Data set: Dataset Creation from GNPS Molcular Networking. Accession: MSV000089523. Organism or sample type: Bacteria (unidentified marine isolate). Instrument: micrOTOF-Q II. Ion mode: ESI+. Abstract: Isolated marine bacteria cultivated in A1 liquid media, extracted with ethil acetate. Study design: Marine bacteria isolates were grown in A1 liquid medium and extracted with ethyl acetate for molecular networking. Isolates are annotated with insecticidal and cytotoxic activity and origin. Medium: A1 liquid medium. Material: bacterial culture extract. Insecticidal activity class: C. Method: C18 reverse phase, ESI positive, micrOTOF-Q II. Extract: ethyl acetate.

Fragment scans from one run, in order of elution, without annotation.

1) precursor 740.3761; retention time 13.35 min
-----
#1 740.371(100)
#2 738.377(4)
#3 401.357(4)
#4 400.353(12)
#5 400.168(2)
#6 399.154(3)
#7 383.161(4)
#8 381.149(3)
#9 380.147(3)
#10 366.136(2)
-----

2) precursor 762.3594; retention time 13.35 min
-----
#1 762.360(100)
#2 760.352(8)
#3 401.136(4)
#4 400.360(15)
#5 399.143(5)
#6 398.327(4)
#7 396.325(4)
#8 368.113(4)
#9 337.212(4)
#10 336.182(4)
-----

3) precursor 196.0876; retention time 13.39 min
-----
#1 135.059(23)
#2 128.043(13)
#3 125.071(17)
#4 117.055(95)
#5 116.052(100)
#6 115.053(95)
#7 110.082(14)
#8 109.100(35)
#9 89.037(35)
#10 83.052(12)
-----

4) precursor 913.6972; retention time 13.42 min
-----
#1 543.373(25)
#2 465.221(28)
#3 454.249(23)
#4 416.066(27)
#5 402.361(26)
#6 401.357(88)
#7 400.353(100)
#8 365.230(27)
#9 364.251(32)
#10 277.093(27)
-----

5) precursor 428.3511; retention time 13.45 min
-----
#1 428.346(100)
#2 426.332(3)
#3 411.192(1)
#4 408.354(1)
#5 383.309(1)
#6 382.318(3)
#7 380.325(4)
#8 119.080(1)
#9 99.095(2)
#10 98.093(12)
-----

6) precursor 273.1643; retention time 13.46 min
-----
#1 273.161(100)
#2 123.090(27)
#3 122.091(11)
#4 120.041(18)
#5 115.051(11)
#6 108.054(12)
#7 107.057(15)
#8 103.049(16)
#9 95.042(11)
#10 91.050(10)
-----

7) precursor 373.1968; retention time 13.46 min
-----
#1 356.190(23)
#2 355.189(100)
#3 337.177(35)
#4 319.169(18)
#5 291.172(38)
#6 281.164(16)
#7 263.138(50)
#8 121.060(34)
#9 107.083(14)
#10 105.070(46)
-----

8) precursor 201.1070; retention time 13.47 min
-----
#1 147.055(38)
#2 131.052(43)
#3 130.055(43)
#4 128.052(46)
#5 120.034(85)
#6 119.043(64)
#7 116.039(37)
#8 107.052(44)
#9 103.050(37)
#10 102.042(100)
-----

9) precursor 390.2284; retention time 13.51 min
-----
#1 388.266(100)
#2 388.165(55)
#3 373.232(72)
#4 373.138(34)
#5 347.155(44)
#6 283.168(35)
#7 281.148(39)
#8 277.082(36)
#9 272.107(35)
#10 124.075(40)
-----

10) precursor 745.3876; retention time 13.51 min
-----
#1 401.354(13)
#2 400.351(42)
#3 376.169(11)
#4 374.198(34)
#5 373.215(55)
#6 371.125(12)
#7 356.194(20)
#8 355.186(100)
#9 337.171(14)
#10 263.135(16)
-----

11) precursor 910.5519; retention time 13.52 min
-----
#1 671.105(5)
#2 524.181(5)
#3 493.151(5)
#4 483.206(5)
#5 428.259(5)
#6 401.350(17)
#7 400.358(100)
#8 385.169(7)
#9 287.187(5)
#10 276.115(5)
-----

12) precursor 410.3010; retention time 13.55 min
-----
#1 410.303(100)
#2 408.317(8)
#3 393.285(1)
#4 392.286(4)
#5 121.060(1)
#6 107.085(2)
#7 105.070(2)
#8 103.064(1)
#9 98.092(3)
#10 93.065(1)
-----

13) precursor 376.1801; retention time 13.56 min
-----
#1 376.180(100)
#2 374.223(5)
#3 357.217(3)
#4 304.120(3)
#5 285.125(8)
#6 284.117(7)
#7 271.107(4)
#8 270.101(22)
#9 156.078(4)
#10 105.063(4)
-----

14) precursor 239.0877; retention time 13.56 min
-----
#1 237.173(29)
#2 161.076(41)
#3 147.092(31)
#4 143.075(50)
#5 133.077(71)
#6 130.035(100)
#7 116.049(43)
#8 107.073(30)
#9 95.008(65)
#10 91.046(38)
-----

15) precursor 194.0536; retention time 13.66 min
-----
#1 153.033(22)
#2 137.001(17)
#3 134.009(15)
#4 118.071(15)
#5 117.057(20)
#6 109.061(16)
#7 109.000(20)
#8 105.070(100)
#9 97.008(33)
#10 91.050(14)
-----

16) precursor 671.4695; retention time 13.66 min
-----
#1 671.465(28)
#2 527.338(18)
#3 512.349(31)
#4 511.345(84)
#5 400.352(13)
#6 362.252(21)
#7 361.244(100)
#8 347.224(13)
#9 312.235(14)
#10 311.230(100)
-----

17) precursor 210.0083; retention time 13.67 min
-----
#1 167.055(18)
#2 140.045(19)
#3 139.058(15)
#4 135.096(16)
#5 125.003(43)
#6 123.093(29)
#7 119.045(13)
#8 115.054(100)
#9 109.066(27)
#10 94.039(14)
-----

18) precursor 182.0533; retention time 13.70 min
-----
#1 139.049(48)
#2 138.053(100)
#3 124.057(43)
#4 121.046(52)
#5 119.059(35)
#6 118.068(57)
#7 112.040(75)
#8 108.059(35)
#9 96.033(52)
#10 95.046(37)
-----

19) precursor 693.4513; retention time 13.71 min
-----
#1 693.445(100)
#2 451.332(3)
#3 443.045(6)
#4 441.059(7)
#5 400.358(7)
#6 365.225(10)
#7 351.224(5)
#8 350.194(5)
#9 349.210(5)
#10 320.192(3)
-----

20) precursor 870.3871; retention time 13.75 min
-----
#1 808.387(52)
#2 807.393(100)
#3 806.404(29)
#4 661.332(17)
#5 660.320(18)
#6 599.356(15)
#7 384.158(18)
#8 332.151(16)
#9 298.156(15)
#10 287.148(25)
-----

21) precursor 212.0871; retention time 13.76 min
-----
#1 185.081(6)
#2 168.058(5)
#3 167.062(9)
#4 141.051(16)
#5 140.050(100)
#6 116.058(7)
#7 115.050(24)
#8 114.036(20)
#9 113.036(52)
#10 101.034(5)
-----

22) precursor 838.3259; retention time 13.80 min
-----
#1 838.322(57)
#2 776.333(29)
#3 775.332(100)
#4 774.326(40)
#5 629.259(15)
#6 328.168(19)
#7 327.165(35)
#8 301.157(14)
#9 110.093(47)
#10 97.074(14)
-----

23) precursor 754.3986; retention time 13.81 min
-----
#1 754.393(100)
#2 536.282(8)
#3 400.360(8)
#4 382.158(4)
#5 292.132(5)
#6 155.122(13)
#7 129.098(5)
#8 125.115(5)
#9 112.072(4)
#10 108.073(7)
-----

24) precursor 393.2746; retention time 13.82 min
-----
#1 380.288(16)
#2 379.287(76)
#3 378.283(23)
#4 366.308(17)
#5 364.259(19)
#6 351.298(15)
#7 350.258(11)
#8 129.072(13)
#9 98.093(100)
#10 93.068(15)
-----

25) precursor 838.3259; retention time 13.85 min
-----
#1 838.322(47)
#2 777.330(23)
#3 776.317(30)
#4 775.329(100)
#5 774.326(63)
#6 628.257(18)
#7 328.163(26)
#8 327.163(42)
#9 301.149(19)
#10 110.095(29)
-----

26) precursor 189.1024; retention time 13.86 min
-----
#1 189.100(53)
#2 145.071(100)
#3 129.080(42)
#4 116.051(39)
#5 108.067(34)
#6 107.053(56)
#7 106.047(66)
#8 104.049(93)
#9 102.044(37)
#10 98.005(33)
-----

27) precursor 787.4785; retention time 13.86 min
-----
#1 466.358(17)
#2 462.205(18)
#3 452.792(16)
#4 441.254(19)
#5 411.177(25)
#6 398.337(100)
#7 327.205(19)
#8 303.168(24)
#9 259.156(17)
#10 97.094(32)
-----

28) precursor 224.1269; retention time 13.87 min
-----
#1 155.053(28)
#2 132.051(30)
#3 130.064(44)
#4 128.065(28)
#5 117.059(100)
#6 115.051(65)
#7 108.059(45)
#8 103.046(41)
#9 97.007(88)
#10 89.036(24)
-----

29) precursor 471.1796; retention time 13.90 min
-----
#1 471.181(100)
#2 469.208(7)
#3 453.216(2)
#4 443.440(2)
#5 385.139(11)
#6 368.150(2)
#7 367.133(14)
#8 339.120(3)
#9 299.104(9)
#10 281.089(15)
-----

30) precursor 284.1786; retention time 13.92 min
-----
#1 269.132(43)
#2 267.066(73)
#3 266.046(65)
#4 162.032(42)
#5 142.061(90)
#6 115.057(87)
#7 107.044(45)
#8 105.067(100)
#9 102.049(100)
#10 95.028(43)
-----
